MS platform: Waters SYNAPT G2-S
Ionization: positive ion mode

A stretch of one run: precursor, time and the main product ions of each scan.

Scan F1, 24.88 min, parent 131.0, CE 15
{"ions": [[50.3, 7548], [56.8, 5283], [106.0, 9999], [107.0, 9057]]}

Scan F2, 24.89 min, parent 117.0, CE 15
{"ions": [[51.8, 4145], [55.0, 3496], [56.6, 5122], [57.0, 6669], [58.1, 2844], [61.0, 5283], [61.1, 3171], [62.1, 3010], [62.8, 6581], [64.4, 7690], [65.1, 9999], [66.0, 4065], [66.1, 6991], [71.1, 8212], [72.9, 3496], [76.1, 2927], [77.2, 4555], [77.7, 5205], [82.4, 4145], [84.1, 5771], [85.5, 6176], [86.9, 3088], [93.3, 5449], [96.2, 4226], [101.1, 4880], [102.1, 3088], [104.3, 4065], [105.8, 4880], [107.8, 6259], [109.1, 3171], [111.8, 4389], [112.1, 3571], [113.9, 3335], [113.9, 2927], [115.5, 3984], [116.8, 3088]]}

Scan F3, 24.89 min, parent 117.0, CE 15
{"ions": [[69.7, 9999], [75.6, 5556], [86.0, 5185]]}

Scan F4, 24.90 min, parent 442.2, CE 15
{"ions": [[53.1, 2951], [59.4, 2778], [63.0, 2634], [68.2, 2257], [72.6, 2459], [85.5, 2199], [95.1, 1852], [103.0, 1765], [103.4, 2228], [118.8, 2402], [121.2, 3213], [123.8, 1708], [126.3, 1968], [140.8, 1736], [153.7, 3010], [154.2, 2257], [157.8, 2778], [159.0, 9999], [171.7, 2170], [191.9, 1678], [213.1, 2199], [216.5, 2778], [229.8, 1765], [242.3, 2286], [252.2, 2981], [252.9, 2084], [266.9, 1765], [293.3, 2459], [334.5, 3298], [345.2, 2141], [364.4, 2170], [389.8, 2517], [391.9, 2634], [401.4, 1708], [433.3, 1968], [435.3, 2344]]}

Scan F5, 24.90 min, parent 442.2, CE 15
{"ions": [[60.9, 4680], [68.7, 846], [81.0, 1560], [84.3, 846], [85.0, 3254], [101.7, 1337], [113.0, 1058], [113.0, 1158], [115.5, 882], [117.0, 1761], [135.0, 1738], [158.4, 2451], [159.0, 9999], [160.0, 1755], [160.0, 1959], [163.5, 891], [177.1, 1203], [181.0, 1560], [212.5, 1337], [218.9, 3520], [230.1, 1426], [241.8, 2895], [262.9, 936], [305.4, 1247], [306.8, 1649], [317.0, 1114], [333.3, 2673], [355.9, 802], [362.4, 1916], [395.9, 1247], [408.7, 1203], [414.1, 3254], [418.1, 1560], [425.4, 980], [433.8, 1471], [442.5, 2317]]}

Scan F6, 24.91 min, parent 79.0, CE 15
{"ions": [[50.3, 4834], [53.0, 2048], [53.1, 4343], [53.2, 3359], [54.0, 2705], [54.4, 3115], [56.0, 5654], [56.0, 1393], [56.3, 3933], [57.2, 6396], [58.3, 3442], [59.8, 4343], [60.7, 4096], [60.9, 2376], [62.5, 3442], [63.1, 3689], [63.5, 3606], [63.8, 3852], [65.0, 4179], [65.7, 3606], [67.0, 1800], [67.0, 2639], [67.9, 2376], [68.0, 2458], [68.0, 4982], [68.1, 1605], [68.8, 6396], [68.9, 1638], [69.2, 4753], [71.5, 9999], [71.9, 2130], [73.4, 5078], [73.9, 2622], [74.9, 2517], [75.0, 1966], [75.0, 2213]]}

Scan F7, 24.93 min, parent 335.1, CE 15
{"ions": [[56.6, 970], [71.3, 1589], [79.1, 1051], [100.4, 1393], [123.0, 3310], [123.2, 1681], [131.7, 972], [132.5, 985], [137.0, 1103], [138.0, 1366], [138.9, 9999], [139.9, 1020], [141.0, 2824], [147.0, 1918], [149.0, 1064], [157.0, 2966], [157.0, 1014], [159.0, 2364], [163.0, 1983], [165.0, 1680], [173.0, 1247], [177.0, 1432], [183.0, 1694], [191.0, 2519], [195.0, 1169], [201.0, 4194], [203.0, 2015], [212.4, 959], [218.1, 1169], [219.0, 6152], [220.0, 1616], [221.0, 1498], [221.0, 1100], [261.1, 7001], [262.1, 1274], [305.8, 1195]]}

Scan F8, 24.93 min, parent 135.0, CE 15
{"ions": [[79.0, 9999], [80.0, 4091], [95.5, 4980], [121.0, 5229]]}

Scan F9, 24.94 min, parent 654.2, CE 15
{"ions": [[58.7, 9999], [90.3, 547], [93.2, 1522], [120.8, 1016], [135.8, 586], [141.0, 703], [158.8, 937], [159.0, 522], [159.0, 2397], [159.5, 586], [165.8, 547], [177.0, 2033], [177.1, 674], [178.1, 1132], [195.8, 625], [285.1, 1055], [311.3, 898], [326.3, 1132], [343.3, 663], [345.1, 1406], [364.8, 1055], [400.2, 1132], [410.6, 1719], [427.1, 1094], [434.1, 976], [450.7, 898], [521.4, 1132], [529.6, 1132], [567.5, 937], [568.9, 859], [603.4, 898], [608.4, 1250], [618.7, 742], [638.2, 2187]]}

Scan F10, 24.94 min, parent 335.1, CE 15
{"ions": [[59.2, 558], [69.9, 503], [79.0, 555], [123.0, 2201], [123.0, 455], [129.0, 612], [138.9, 9999], [139.9, 689], [140.9, 790], [147.0, 1014], [149.0, 735], [151.0, 550], [157.0, 2210], [159.0, 1758], [160.0, 629], [163.0, 917], [163.0, 1290], [164.0, 910], [165.0, 469], [165.0, 701], [166.0, 643], [173.0, 573], [175.0, 984], [179.0, 765], [179.0, 596], [183.0, 1173], [191.0, 2292], [195.0, 716], [197.0, 565], [201.0, 752], [201.0, 2500], [203.0, 1131], [219.0, 2942], [220.0, 1143], [261.1, 4365], [262.0, 686]]}

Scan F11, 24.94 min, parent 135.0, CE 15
{"ions": [[50.5, 400], [52.8, 4172], [66.8, 9999], [66.8, 428]]}

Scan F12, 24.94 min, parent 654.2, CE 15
{"ions": [[79.0, 1126], [109.1, 1310], [111.1, 1192], [118.0, 1523], [123.1, 2384], [159.0, 8344], [160.0, 1722], [177.1, 9999], [178.1, 1059], [179.1, 927], [250.1, 1390], [261.1, 1390], [283.3, 2252], [311.3, 994], [334.5, 1258], [367.3, 2649], [413.3, 994], [549.0, 2318], [582.4, 2119]]}

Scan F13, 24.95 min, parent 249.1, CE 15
{"ions": [[52.4, 6489], [56.1, 4799], [56.2, 8900], [56.5, 6498], [60.3, 9799], [60.8, 8002], [64.1, 7114], [64.6, 9701], [64.9, 7304], [79.7, 6498], [85.1, 5800], [88.1, 5097], [105.0, 5800], [107.9, 5000], [110.2, 6699], [121.1, 7900], [122.1, 5800], [124.8, 6396], [134.7, 7499], [137.9, 5898], [139.0, 5395], [145.9, 9301], [151.0, 5297], [153.8, 6098], [165.6, 8798], [165.9, 8002], [172.5, 6796], [182.0, 7402], [182.9, 5898], [183.3, 9999], [199.9, 5898], [206.6, 6498], [217.0, 4899], [224.2, 5297], [239.9, 5200], [246.3, 8500]]}

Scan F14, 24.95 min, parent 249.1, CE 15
{"ions": [[63.6, 3674], [64.5, 5917], [70.3, 7348], [89.9, 4489], [92.4, 6528], [102.0, 4897], [108.3, 3264], [117.7, 5307], [125.0, 3674], [134.1, 3469], [141.1, 5917], [174.1, 4694], [175.0, 3469], [195.7, 7958], [196.7, 3469], [197.0, 2856], [211.0, 3469], [213.4, 3877], [226.1, 5307], [249.1, 9999]]}

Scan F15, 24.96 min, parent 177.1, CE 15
{"ions": [[51.2, 3967], [51.3, 3679], [54.9, 3120], [55.6, 3689], [59.8, 5532], [60.9, 9999], [62.3, 4255], [66.0, 3191], [68.7, 7587], [72.0, 3261], [72.7, 6655], [74.1, 6454], [79.0, 6171], [79.0, 4680], [80.8, 5034], [87.2, 5458], [88.0, 3403], [90.0, 5815], [99.5, 4538], [101.0, 3618], [101.9, 6098], [111.1, 3689], [113.0, 8012], [113.2, 7729], [114.0, 3901], [123.7, 4751], [124.0, 5746], [130.3, 4609], [131.0, 3618], [131.0, 3120], [131.8, 4113], [137.0, 4680], [141.4, 3901], [142.2, 4255], [143.1, 3972], [153.0, 4326]]}

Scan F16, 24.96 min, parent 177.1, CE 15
{"ions": [[61.0, 1443], [63.0, 2019], [68.8, 3462], [77.0, 2788], [79.0, 9379], [79.1, 8271], [97.0, 2885], [98.4, 2500], [101.0, 2115], [103.0, 9999], [104.0, 1538], [105.0, 1538], [115.0, 2115], [117.0, 1831], [117.0, 2232], [117.0, 2885], [130.2, 3076], [135.0, 7885], [135.4, 1533], [136.7, 1827], [136.9, 3750], [141.0, 2693], [159.0, 2524], [159.0, 1977], [159.4, 2403], [160.0, 2115], [166.7, 1538], [172.0, 2212]]}

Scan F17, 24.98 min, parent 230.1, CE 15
{"ions": [[51.6, 5336], [54.8, 4863], [54.8, 6103], [63.2, 5000], [65.2, 4914], [65.7, 6694], [66.0, 5000], [67.7, 6948], [73.1, 4660], [77.4, 5253], [77.5, 4914], [78.3, 5082], [79.0, 9999], [80.1, 4399], [81.8, 7289], [82.9, 5678], [84.7, 6186], [85.8, 5082], [87.3, 6357], [91.1, 6015], [98.1, 4050], [101.9, 7118], [125.1, 4575], [125.1, 6015], [126.1, 5170], [131.0, 4914], [132.1, 5507], [133.5, 7118], [174.3, 6440], [185.9, 4375], [185.9, 4184], [186.2, 6694], [186.2, 5000], [189.9, 9408], [198.1, 5253], [213.1, 4746]]}

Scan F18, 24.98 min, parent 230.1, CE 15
{"ions": [[51.2, 3029], [67.3, 1406], [69.8, 471], [76.2, 505], [81.1, 1077], [93.4, 505], [103.0, 471], [103.1, 774], [103.5, 505], [113.0, 943], [113.1, 1145], [119.7, 909], [121.1, 1852], [127.0, 640], [128.1, 673], [131.6, 1515], [148.1, 707], [148.1, 471], [151.0, 943], [155.1, 837], [161.0, 2256], [161.0, 662], [164.2, 9999], [185.0, 572], [198.8, 1141], [220.8, 909], [230.1, 1616]]}

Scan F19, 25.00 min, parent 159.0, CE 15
{"ions": [[51.0, 3332], [54.4, 5000], [60.0, 3513], [61.3, 5556], [65.0, 9999], [65.3, 4814], [65.4, 4907], [67.8, 4628], [73.9, 4628], [74.2, 6664], [75.9, 5185], [77.0, 3518], [79.9, 4721], [81.1, 4074], [84.1, 6572], [87.6, 6386], [90.9, 3518], [91.7, 5000], [98.6, 4814], [99.7, 6479], [100.2, 4536], [102.1, 3239], [103.0, 4628], [106.8, 7963], [109.0, 3796], [112.7, 5371], [117.0, 3982], [117.1, 3515], [117.9, 3796], [119.0, 5371], [132.6, 5000], [135.2, 5092], [141.4, 5371], [145.0, 3239], [146.1, 3425], [155.0, 3425]]}

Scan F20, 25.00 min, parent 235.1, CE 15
{"ions": [[51.4, 997], [70.7, 829], [111.1, 1008], [127.0, 1410], [131.7, 1310], [135.0, 3979], [138.9, 5693], [140.4, 7655], [140.9, 1814], [149.1, 756], [159.0, 1058], [162.0, 1561], [192.1, 1461], [194.6, 705], [197.0, 1108], [203.1, 1561], [221.0, 1461], [231.7, 2015], [235.1, 9999]]}
